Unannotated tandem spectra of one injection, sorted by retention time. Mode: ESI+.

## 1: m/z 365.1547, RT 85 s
138.0661|86.32 153.0503|86.32 184.9308|90.91 233.0776|90.91 233.2173|86.32 285.2809|68.18 303.2864|100.00 342.2426|86.32

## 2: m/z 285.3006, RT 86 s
89.0616|69.98 95.0834|44.98 103.0741|76.66 111.1154|88.31 117.0957|83.33 121.1083|41.67 131.1086|66.67 135.1163|100.00 145.1215|66.67 149.1316|61.65 159.1440|50.00 167.0928|41.67 167.1445|48.34 199.1728|43.32 201.1837|66.67 205.1844|48.34 209.1880|43.32 215.2030|50.00 247.2430|46.64 248.2462|66.67 265.2543|41.67 267.2604|50.00

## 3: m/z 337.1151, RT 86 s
141.9783|58.33 152.1096|61.08 191.1740|52.78 224.0696|52.78 251.1217|58.33 299.1680|66.68 335.1250|100.00 335.1799|47.22 335.2244|52.78

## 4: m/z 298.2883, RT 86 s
91.0540|3.89 95.0853|5.93 109.1071|4.82 110.0999|3.70 111.1146|8.33 112.0885|5.00 137.1332|3.89 139.1114|4.07 149.1329|3.70 151.1451|6.30 177.0886|3.89 177.1230|4.07 190.1034|3.70 201.1835|4.26 202.0875|5.18 239.2354|25.93 255.9716|4.26 257.2473|100.00 258.2492|20.92 264.8777|4.26 275.2579|20.56 276.2603|10.00

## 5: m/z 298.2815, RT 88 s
95.0854|3.84 100.0813|3.53 109.1023|3.99 111.0805|5.68 113.1329|3.38 115.0782|3.07 117.0896|6.30 125.1359|4.46 153.1240|3.84 157.1155|3.69 165.1619|3.53 177.1600|3.84 181.1650|3.23 187.0266|3.07 199.1664|3.99 237.2193|3.84 239.2373|15.67 255.2341|4.92 257.2473|100.00 258.2495|24.27 259.2551|3.23 275.2593|32.57

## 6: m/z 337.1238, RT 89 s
137.0960|25.63 147.0763|26.92 163.1458|24.35 233.1717|24.35 257.2502|20.51 279.2498|32.04 320.2312|26.92 331.2106|28.19 335.1309|100.00 335.2177|24.35

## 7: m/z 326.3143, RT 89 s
95.0854|4.11 111.1152|3.83 113.1329|5.53 114.1353|3.12 123.1194|3.55 125.1314|5.82 151.1493|3.26 153.1560|3.26 155.1803|3.12 160.9868|3.26 163.1306|3.55 165.1709|3.41 171.1442|3.55 206.2036|3.41 265.2543|3.83 267.2675|13.48 285.2781|100.00 286.2807|23.83 287.2879|4.40 303.2895|21.56 304.2950|4.11 310.0178|3.55

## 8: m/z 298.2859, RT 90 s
95.0801|3.68 109.1023|6.63 121.1003|3.53 122.9151|3.24 123.1169|5.89 125.1270|5.89 126.0985|3.39 143.1249|3.68 151.1485|5.60 167.1442|3.68 173.1516|6.04 205.1941|3.53 215.1994|4.57 219.2054|3.68 237.2236|4.57 239.2361|13.99 257.2474|100.00 258.2486|20.47 259.2528|6.77 275.2588|18.41 276.2592|4.86 293.2724|3.39

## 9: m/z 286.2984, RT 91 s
97.1016|12.22 103.0749|100.00 109.0843|18.34 117.0937|15.00 127.0447|12.78 135.1205|12.22 140.1183|13.89 145.1250|18.89 149.1315|13.89 150.1341|14.45 163.1479|30.01 164.1530|20.56 167.1398|18.89 173.1517|15.56 187.1680|15.00 191.1658|18.89 201.1823|36.67 215.2002|20.56 219.7546|13.89 219.8833|13.89 229.0040|13.33 233.2156|12.78

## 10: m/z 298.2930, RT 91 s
89.0635|5.96 95.0825|5.11 103.0749|9.15 105.0258|5.32 109.1005|7.23 117.0939|4.47 123.1158|5.32 137.1317|5.11 139.1100|5.11 145.1202|4.47 173.1554|4.90 181.1678|5.53 187.1762|5.53 239.2364|18.51 257.2469|100.00 258.2500|18.73 263.9791|4.68 275.2585|23.40 275.9473|5.74 276.2576|13.40 283.1806|5.53 296.3275|4.68

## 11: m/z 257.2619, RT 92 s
95.0820|22.76 101.0603|29.94 103.0757|100.00 107.0860|25.74 111.1203|14.97 115.0761|20.96 117.0907|52.09 121.1034|15.57 125.0959|26.94 129.0921|21.55 131.1052|38.92 135.1166|40.70 145.1224|29.33 149.1344|16.76 153.1225|20.35 159.1340|33.52 173.1524|27.54 187.1675|23.35 201.1847|47.91 215.1997|29.94 219.2133|19.76 237.2239|23.35

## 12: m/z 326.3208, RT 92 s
109.1010|7.70 115.0761|2.67 115.1081|2.46 117.0926|4.42 123.1185|6.16 125.1025|2.67 127.1567|2.57 135.1175|2.77 165.1632|4.31 187.1681|2.77 191.1786|4.21 201.1851|3.70 229.2193|2.57 265.2582|5.95 267.2689|10.88 268.2694|7.09 283.2675|4.42 285.2792|100.00 286.2820|19.81 287.2851|8.52 303.2883|16.53 304.2916|4.31

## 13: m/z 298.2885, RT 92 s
96.0923|4.15 103.0752|3.99 109.0998|6.07 120.0598|4.31 123.1177|3.83 126.1298|3.99 137.1313|3.83 139.1132|3.83 177.1469|4.15 181.1597|3.67 182.1565|4.47 191.0119|3.83 216.2116|4.63 237.2190|5.75 239.2363|16.77 240.2370|9.11 257.2471|100.00 258.2513|16.14 268.0713|3.52 275.2572|35.62 276.2617|5.91 289.2787|3.52

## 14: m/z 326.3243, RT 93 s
86.0609|3.29 97.1046|3.42 103.0741|3.01 104.0704|3.29 123.1180|3.42 131.1080|3.01 145.1298|3.56 155.1813|3.15 163.1483|3.97 177.1627|4.93 179.1760|7.53 187.1667|4.79 205.1941|5.21 215.1976|5.62 245.8940|3.01 249.2605|4.38 267.2690|11.65 268.2709|3.97 285.2784|100.00 286.2840|17.40 303.2901|21.64 304.2852|7.12

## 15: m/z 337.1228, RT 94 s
151.0645|56.40 159.0503|66.63 165.0048|61.49 189.0823|48.69 245.0561|48.69 334.1442|58.97 335.1230|100.00 335.2206|48.69 335.2608|51.26

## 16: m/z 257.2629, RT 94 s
95.0872|13.75 97.0641|18.13 103.0755|100.00 109.1009|21.89 111.0799|30.01 117.0898|23.76 121.1020|20.01 122.1053|27.50 129.0875|20.01 131.1074|33.14 139.1128|16.88 145.1233|21.89 149.1310|23.76 159.1388|26.88 163.0746|18.13 165.1530|16.25 187.1702|34.39 196.1838|15.00 213.9190|28.75 219.0742|14.38 220.2204|14.38 239.1401|14.38

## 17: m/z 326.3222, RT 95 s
97.0986|5.53 103.0769|5.70 111.0805|3.74 117.0908|4.28 121.1034|4.10 123.1158|8.56 132.1093|3.92 151.1500|4.46 161.1004|3.92 167.1365|4.81 187.1719|4.64 195.1724|4.46 215.2002|6.06 229.2297|4.46 249.2556|4.81 267.2668|11.23 268.2690|6.95 285.1378|3.92 285.2786|100.00 286.2467|4.46 286.2828|25.12 303.2874|27.81

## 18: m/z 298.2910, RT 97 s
97.1012|3.40 107.0876|3.40 109.1012|5.10 110.1062|3.86 123.1146|3.40 127.1468|5.41 131.0987|3.40 149.1426|3.40 153.1247|3.86 165.1683|4.33 173.1527|3.40 181.1570|3.56 183.1049|3.71 201.1869|3.56 205.1812|3.56 239.2362|16.22 257.2473|100.00 258.2498|16.85 260.2786|3.86 275.2582|19.01 276.2600|6.80 280.2906|3.56

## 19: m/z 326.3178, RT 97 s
97.1000|7.97 101.0563|4.82 107.0115|4.26 117.0896|7.04 123.1164|6.85 125.1359|4.26 131.1082|4.07 139.1076|6.11 141.1622|5.00 151.1500|4.07 153.1260|4.26 195.1696|7.41 209.1862|4.26 215.1983|4.07 267.2694|27.03 268.2727|6.48 283.2708|4.07 285.2780|100.00 286.2819|17.41 287.2852|5.74 303.2904|16.86 304.2965|13.89

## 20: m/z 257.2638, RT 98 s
95.0864|52.38 103.0740|52.38 107.0876|50.00 109.0988|54.75 111.0847|100.00 115.0761|85.67 117.0902|54.75 118.0986|52.38 121.0990|54.75 125.0946|35.71 131.1058|52.38 137.1309|54.75 145.1205|50.00 149.1328|57.13 150.1373|50.00 167.1403|57.13 173.1487|47.62 181.1626|30.94 187.1669|40.46 213.9183|54.75 219.2129|59.50 229.1124|57.13

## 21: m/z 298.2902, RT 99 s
95.0865|5.00 103.0738|9.79 109.1020|8.75 117.0915|7.50 127.1478|7.09 139.1176|5.00 149.1330|7.92 154.1271|4.58 165.1633|5.42 181.1583|4.79 191.0065|5.00 219.2033|4.79 221.2232|8.54 229.2208|4.79 237.2288|6.25 239.2356|23.75 240.2425|7.50 241.2417|5.00 257.2472|100.00 258.2520|27.91 275.2601|25.83 276.2548|7.50

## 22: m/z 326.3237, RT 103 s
103.0741|3.04 107.0876|2.80 109.1021|3.28 111.1120|2.80 123.1166|4.37 137.1331|2.92 142.1656|2.80 151.1501|5.71 167.1455|3.52 177.1672|4.25 191.1781|3.16 195.0753|2.80 230.2122|2.92 249.2568|4.62 267.2696|22.36 268.2718|4.50 285.2784|100.00 285.7997|4.13 286.2811|10.45 287.2849|3.16 303.2864|12.15 304.2932|6.81

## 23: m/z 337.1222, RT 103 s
150.0643|44.89 174.9864|40.82 208.0894|63.25 224.8383|40.82 257.2526|38.79 285.9073|44.89 335.1258|100.00

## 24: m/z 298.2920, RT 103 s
97.0693|4.53 100.9984|5.60 101.0604|4.96 103.0763|8.62 109.1029|4.96 117.0961|4.74 129.0899|4.74 131.1108|4.74 137.1333|4.53 138.1339|4.74 151.1476|4.96 174.1589|4.74 187.1709|7.54 215.1985|6.03 219.2061|4.74 239.2377|16.16 245.2213|4.74 257.2476|100.00 258.2506|32.54 259.2543|7.33 275.2574|32.10 276.2580|11.42

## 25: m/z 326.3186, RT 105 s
95.0866|6.99 103.0776|3.57 107.0897|3.72 109.0992|4.91 111.1205|3.27 121.1064|3.57 123.1166|4.76 125.0974|5.65 137.1297|5.06 141.1647|3.87 146.1207|3.42 165.1645|6.40 181.1571|5.36 265.2549|3.57 266.2599|3.42 267.2680|20.68 268.2687|4.91 285.2791|100.00 286.2847|18.46 287.2787|5.95 303.2899|17.41 304.2877|5.65

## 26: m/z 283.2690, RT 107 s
95.0854|95.02 103.0770|64.99 107.0868|52.49 109.0996|82.52 125.0937|57.52 129.1283|57.52 139.0772|54.98 139.1066|89.99 139.1452|100.00 145.1237|72.51 146.1255|67.48 149.1319|50.00 187.1691|60.01 191.1783|52.49 215.1985|62.50 229.2191|87.50 233.2113|57.52 243.2309|67.48 247.2253|72.51 248.2407|75.00 265.2488|87.50 268.2766|52.49

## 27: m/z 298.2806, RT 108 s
97.1006|4.89 103.0782|5.33 109.0995|9.56 123.1137|8.45 125.0953|6.45 131.1089|5.11 137.1349|9.11 153.1242|5.11 178.1725|5.11 181.1518|10.44 220.2059|5.78 221.2219|7.78 237.2179|5.11 239.2384|25.12 240.2379|6.45 256.1881|5.33 257.2473|100.00 258.2504|22.89 259.2490|6.45 275.2580|19.34 275.3071|5.11 276.2606|9.11

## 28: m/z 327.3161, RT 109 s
95.0845|8.86 97.0999|6.79 103.0747|5.47 111.1161|5.61 123.1169|4.58 125.0968|4.43 131.1058|3.84 139.1094|5.17 149.0202|5.32 155.1798|3.84 167.1443|5.47 175.0679|4.14 209.2001|3.84 215.1995|5.02 249.2615|5.02 267.2666|28.37 268.2683|9.60 285.2783|100.00 286.2818|29.39 287.2825|7.68 303.2899|19.49 304.2917|6.20

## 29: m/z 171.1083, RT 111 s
95.0495|37.03 124.0840|53.70 132.0045|29.62 135.0853|42.57 141.0513|85.13 155.0615|37.03 168.9793|29.62 169.0482|100.00

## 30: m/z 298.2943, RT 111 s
97.1051|4.59 105.0361|4.95 107.0877|4.42 109.1013|7.07 111.0785|5.12 111.1192|6.36 117.0908|5.30 123.1151|6.01 125.0973|5.65 149.1330|4.77 222.2292|4.24 239.2379|9.36 240.2423|5.12 243.0654|4.95 246.0190|4.06 257.2477|100.00 258.2492|18.91 259.2554|8.65 274.8850|4.24 275.2596|25.61 276.2631|8.83 296.3038|4.06

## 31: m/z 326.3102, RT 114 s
97.1026|4.28 109.1022|8.57 111.1161|5.54 115.0784|4.11 123.1149|4.46 125.1327|4.11 137.1325|7.50 141.1789|5.00 148.0522|4.64 151.1428|4.11 168.1458|4.11 179.1771|5.36 185.1528|4.64 201.1836|8.75 206.0325|4.64 229.2129|6.96 267.2653|25.00 268.2710|10.18 285.2783|100.00 286.2808|21.96 303.2900|26.44 304.2934|9.28

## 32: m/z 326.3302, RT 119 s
97.1031|10.07 98.1043|5.40 103.0727|12.05 109.1000|13.85 164.1582|4.32 166.0870|4.32 173.1538|4.14 177.1519|4.14 179.1771|6.48 185.1500|4.50 192.1871|3.96 199.0552|4.68 215.1969|3.96 249.2554|5.58 267.2673|17.81 284.9903|3.96 285.2787|100.00 286.2809|26.27 287.2834|6.48 303.2876|25.17 304.2938|11.51 317.0906|4.68

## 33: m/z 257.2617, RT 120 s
95.0853|34.57 101.0599|40.74 103.0741|100.00 109.1017|29.62 111.0790|51.85 115.0741|72.84 117.0893|65.43 139.1116|46.90 145.1205|41.98 159.1373|49.39 163.0761|45.69 163.1459|48.15 167.1411|35.81 173.1555|48.15 174.1590|28.40 177.1647|53.10 181.1572|45.69 191.1749|37.03 199.0945|29.62 216.2030|28.40 219.2128|50.61 237.2174|46.90

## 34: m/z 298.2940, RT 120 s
92.0566|5.00 101.0604|7.12 109.0996|4.23 111.0794|4.23 111.1170|6.54 125.1315|4.23 152.0534|4.61 159.1383|4.81 173.1614|4.61 181.1197|4.61 187.1737|5.96 206.0410|4.42 211.1174|4.42 212.0631|4.42 223.0633|5.58 239.2364|12.12 240.2397|4.42 241.2370|4.42 257.2477|100.00 258.2490|24.80 275.2588|24.04 276.2569|7.31

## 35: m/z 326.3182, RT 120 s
95.0874|3.96 103.0797|4.31 109.1018|6.90 121.1057|4.65 123.1137|3.62 135.0991|5.17 145.1275|3.79 148.1199|4.31 153.1261|8.80 154.1267|3.96 159.0831|4.65 187.1688|5.86 236.9332|4.48 249.0971|3.79 263.8953|3.79 267.1414|4.14 267.2667|18.62 268.2686|8.45 285.2786|100.00 286.2845|25.00 287.2815|4.31 303.2887|15.00

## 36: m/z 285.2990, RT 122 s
103.0747|95.75 109.1016|46.79 111.1183|44.66 117.0337|44.66 131.1073|68.10 145.1179|46.79 149.1342|85.07 150.1350|44.66 161.0929|51.08 168.1482|44.66 171.1417|72.35 181.1608|68.10 191.1776|48.96 195.1707|72.35 197.0239|55.34 198.1362|48.96 205.1847|46.79 215.1972|48.96 248.2335|44.66 253.0411|46.79 265.2437|61.72 283.1500|100.00

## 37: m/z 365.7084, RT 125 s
122.0878|65.50 129.0650|86.16 159.0780|75.83 162.0861|72.38 166.0883|68.94 188.1132|65.50 206.0295|72.38 207.0553|79.27 218.1351|55.17 229.1245|72.38 237.1291|68.94 303.1497|72.38 336.1863|89.60 360.2042|82.71 363.3021|55.17 363.7105|100.00 364.2036|65.50

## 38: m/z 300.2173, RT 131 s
103.0740|5.22 117.0919|5.67 125.1289|5.44 133.0869|10.66 137.0594|19.04 139.1500|5.67 147.0451|5.22 149.0675|6.35 153.1242|5.22 173.1545|7.26 177.1133|7.93 178.1168|5.67 185.0814|5.90 187.1701|7.93 211.0568|5.67 239.2327|22.68 254.0764|5.67 257.2480|100.00 258.1362|5.67 258.2503|21.31 275.2587|25.85 283.1746|9.52

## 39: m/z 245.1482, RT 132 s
99.0441|27.70 109.0615|28.90 116.9499|24.09 120.0817|22.89 129.0651|34.95 131.9495|24.09 132.1006|100.00 132.9586|24.09 141.0632|22.89 153.0922|24.09 156.0782|27.70 165.0918|25.30 177.9683|24.09 197.1290|87.94 198.1305|28.90 200.1282|28.90 201.0687|30.12 212.1355|24.09 215.1344|25.30 230.0012|25.30 237.1261|24.09 243.1300|57.81

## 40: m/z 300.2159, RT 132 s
95.0874|8.49 117.0886|7.38 122.0372|7.38 132.1071|8.86 135.1153|8.49 137.0591|47.24 137.0822|7.38 149.1331|9.22 151.1477|13.28 152.0559|8.12 159.0873|8.86 171.0975|7.75 192.0218|8.12 199.0468|8.49 233.2114|8.12 239.2346|22.14 254.1253|12.92 257.2471|100.00 258.2493|23.62 275.2604|15.12 276.2642|22.51 278.0752|12.18

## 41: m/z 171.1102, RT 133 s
107.0877|41.29 111.0764|95.61 123.0431|45.64 123.0828|91.29 130.0064|100.00 130.9669|43.48 140.0590|50.00 141.0561|50.00 146.0631|52.16 154.1246|43.48 159.0680|56.52 163.0215|50.00 169.0441|43.48

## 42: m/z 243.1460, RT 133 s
106.8841|18.35 114.0590|19.26 129.0659|35.79 130.0744|19.26 132.1049|19.26 135.0806|20.18 147.0861|22.02 156.0757|19.26 156.1130|19.26 169.1216|21.11 180.1818|19.26 197.0435|21.11 197.1290|100.00 198.1262|32.10 201.0123|18.35 201.1843|17.43 205.1174|20.18 225.0351|21.11 225.1455|19.26 227.1305|16.52 241.1068|16.52

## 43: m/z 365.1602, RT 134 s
123.0431|73.11 133.0870|88.49 137.0564|76.93 153.0996|73.11 167.0729|80.80 185.1717|100.00 191.1192|96.18 219.0597|76.93 252.1122|76.93 285.2819|100.00 315.9941|73.11 329.2202|84.62 359.0280|80.80

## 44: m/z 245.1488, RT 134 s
129.0660|64.36 132.1024|52.05 133.1001|31.51 135.0806|30.13 149.0990|31.51 176.9327|28.77 181.1277|36.97 181.1545|26.03 182.0949|28.77 186.9153|28.77 189.1290|26.03 197.1310|100.00 198.1306|31.51 199.1801|27.40 203.9545|26.03 215.1402|34.26 217.0779|31.51 218.1191|30.13 230.0674|26.03 243.1318|28.77

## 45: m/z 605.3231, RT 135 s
113.0653|68.42 130.1061|76.28 146.0679|71.04 171.1166|97.38 182.0779|81.58 213.1008|68.42 227.1165|84.21 241.0949|100.00 261.1057|89.45 352.1634|71.04 365.1338|84.21 366.1413|89.45 474.2404|68.42 512.2448|73.66 522.2707|68.42 530.3163|68.42 537.2061|65.79 544.9199|71.04 576.3104|73.66 588.2801|65.79 595.2979|65.79 598.9661|100.00

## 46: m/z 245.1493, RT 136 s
99.0458|13.14 110.0687|11.11 111.1036|11.11 124.1172|11.62 129.0655|28.80 129.0989|11.11 130.9715|11.62 132.1026|28.80 141.0489|10.61 153.0907|16.67 155.0813|11.62 162.1469|10.61 166.0562|13.14 169.1190|16.67 170.1288|12.13 182.0869|11.11 197.1279|100.00 207.1469|13.64 211.1358|17.68 212.1325|11.62 213.1153|11.62 243.1381|30.82

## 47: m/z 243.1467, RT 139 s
115.0612|4.71 120.0817|5.95 123.1196|4.96 124.0131|5.46 129.0655|19.85 130.0675|4.96 130.9966|4.71 132.0431|5.21 132.1012|50.88 155.1456|4.71 169.1275|4.96 170.1366|5.71 182.1190|4.71 197.1282|100.00 198.1300|15.14 201.1814|4.71 203.0327|4.71 210.0412|4.71 211.0625|4.96 223.0679|5.21 225.1172|4.96 241.1411|7.45

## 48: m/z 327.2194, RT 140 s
95.0809|5.90 109.0991|8.84 116.9241|6.63 123.1167|8.60 151.1467|8.11 155.1853|6.88 177.1091|9.34 179.1823|5.90 201.1250|5.90 201.1842|7.37 229.2162|7.62 249.2555|5.65 261.0254|5.90 267.2667|13.51 268.2696|8.36 285.2779|100.00 286.2840|34.40 287.2815|8.36 289.2552|5.90 303.2882|26.78 324.1891|6.39 325.1649|7.86

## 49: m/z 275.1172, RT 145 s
111.0839|7.88 118.0642|7.57 119.0904|7.88 120.0802|13.64 128.0639|12.43 129.0688|11.52 130.0724|14.84 156.0770|13.02 159.0903|57.57 160.0947|17.27 166.0873|19.70 168.0787|8.48 172.0168|7.57 184.0771|17.58 188.0705|10.00 202.0865|100.00 203.0894|24.85 225.1157|8.79 229.0958|16.66 231.1130|7.57 240.0646|10.30 258.0758|30.30

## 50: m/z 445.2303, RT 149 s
100.0516|8.56 105.0682|9.93 106.0696|7.19 110.0562|8.91 117.0660|7.19 130.0789|7.19 131.0854|7.53 136.0714|7.19 143.0869|8.91 145.1131|7.19 154.0789|7.88 171.1183|13.70 173.0927|7.53 175.1100|8.22 179.0684|7.53 189.1153|8.56 193.0853|8.56 247.1321|23.29 265.1451|100.00 266.1490|16.10 284.1485|7.53 443.3619|7.88

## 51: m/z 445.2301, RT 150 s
111.0485|5.73 115.0527|5.98 116.0615|5.73 119.0860|7.73 121.1013|6.48 133.0641|5.73 142.0827|5.98 150.1058|5.98 159.0764|11.22 161.0955|7.73 168.0947|6.23 175.0759|9.72 193.0867|7.73 196.0401|5.98 216.0306|6.98 235.1281|7.48 247.1312|30.42 263.1336|8.48 265.1423|100.00 266.1454|24.94 267.1464|8.73 369.1606|7.73

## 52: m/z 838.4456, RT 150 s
136.0807|71.04 143.1179|92.09 215.1053|60.52 216.0978|97.31 224.0996|68.39 244.0863|65.78 283.1842|60.52 284.2024|81.57 346.1379|71.04 398.2370|89.48 422.1644|73.65 465.2305|63.13 549.0723|68.39 643.6842|65.78 679.0937|60.52 682.3932|63.13 710.3771|100.00 735.3348|68.39 778.3739|71.04 800.3029|63.13 807.0156|60.52 828.9238|71.04

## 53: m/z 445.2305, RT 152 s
91.0559|4.08 111.0458|3.63 158.0723|6.19 159.1156|4.68 171.1130|3.78 173.1319|4.08 175.0731|6.04 185.0867|3.93 186.1197|4.23 187.1137|4.53 189.0943|5.44 191.1026|4.38 193.0831|6.04 194.0880|4.98 247.1296|17.07 264.1342|4.08 265.1435|100.00 266.1461|11.63 267.1452|3.78 328.0667|4.38 342.1433|3.78 442.2949|3.93

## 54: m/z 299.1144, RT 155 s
107.0465|7.34 109.1030|9.61 110.1083|7.06 118.0943|6.78 127.1119|6.49 131.0466|7.63 131.1081|7.06 135.1199|6.49 140.0378|6.49 165.1582|6.49 171.1145|7.34 187.1681|6.78 221.1154|11.02 237.1168|9.04 239.2375|12.15 257.2474|100.00 257.2859|6.78 258.2513|16.10 259.2577|11.02 275.2585|24.01 279.0174|6.78 297.1665|13.84

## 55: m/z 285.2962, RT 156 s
97.1006|38.68 103.0748|100.00 109.0656|29.34 109.1051|27.99 117.0903|38.68 125.1306|26.67 139.1499|30.67 143.1083|38.68 149.1348|46.67 153.1293|29.34 155.1110|26.67 159.1383|34.68 163.1459|26.67 171.1391|29.34 173.1502|26.67 177.1734|29.34 191.1796|50.67 205.0803|29.34 215.2393|29.34 248.2536|30.67 262.0510|27.99 283.1522|89.38

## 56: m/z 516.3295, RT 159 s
120.0817|7.69 136.0714|7.69 152.0534|7.31 177.1126|18.08 181.0501|8.46 198.1250|8.07 257.1469|9.61 261.1346|11.15 275.0960|7.69 284.1217|9.23 315.9693|7.69 329.2093|7.69 347.0446|7.69 373.1592|9.61 378.2151|9.23 393.2160|7.69 431.6682|8.07 455.2552|8.07 499.2757|100.00 500.2784|27.69 501.2827|10.00 502.2863|11.54

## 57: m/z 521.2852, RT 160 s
174.1091|35.49 177.1127|53.20 219.1009|35.49 230.1157|38.69 243.1367|37.07 250.1776|35.49 267.1653|37.07 307.1622|35.49 308.1638|41.92 309.1341|38.69 313.0956|41.92 335.1191|37.07 337.1045|54.82 433.2062|38.69 436.7141|41.92 442.2030|41.92 459.2913|50.00 498.9894|40.31 507.4932|100.00 508.4958|38.69 518.3072|45.15 518.8052|40.31

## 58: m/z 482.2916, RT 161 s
110.0729|33.33 121.0619|30.29 130.0607|33.33 131.0876|30.29 137.0566|69.71 159.0755|57.57 164.0715|30.29 178.0690|34.85 181.0484|100.00 185.0391|36.34 234.0348|31.81 245.0998|33.33 265.1422|60.58 267.1526|31.81 268.1607|34.85 354.0912|36.34 362.2219|31.81 426.2000|31.81 456.7443|42.43 462.3232|31.81 466.0540|31.81 479.2977|37.86

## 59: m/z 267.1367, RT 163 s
105.0687|15.71 115.0552|8.23 128.0611|14.71 129.0719|7.98 131.0860|9.97 141.0702|13.46 157.0658|15.21 173.0587|8.73 187.0747|8.73 189.0859|9.48 204.0774|11.72 207.0998|7.73 209.1135|10.72 220.1005|10.72 221.1154|8.23 231.1022|11.22 237.1138|8.98 249.0750|7.73 249.1124|100.00 250.1139|19.70 265.1061|10.47 265.1442|8.48

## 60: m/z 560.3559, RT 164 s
106.0491|9.22 127.0581|7.85 132.1025|10.58 133.0837|8.19 133.9668|8.53 151.0950|7.85 153.0585|7.85 181.0493|22.18 199.1028|8.53 239.1441|7.85 290.9380|8.87 305.1597|17.41 309.1903|9.22 318.6749|8.87 343.0993|12.62 478.2926|9.90 490.8308|9.90 499.2754|15.36 543.3008|100.00 544.3016|19.46 547.3409|20.14 551.6745|9.22

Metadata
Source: Homo sapiens
Mass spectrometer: maXis
Material: skin swab
Study: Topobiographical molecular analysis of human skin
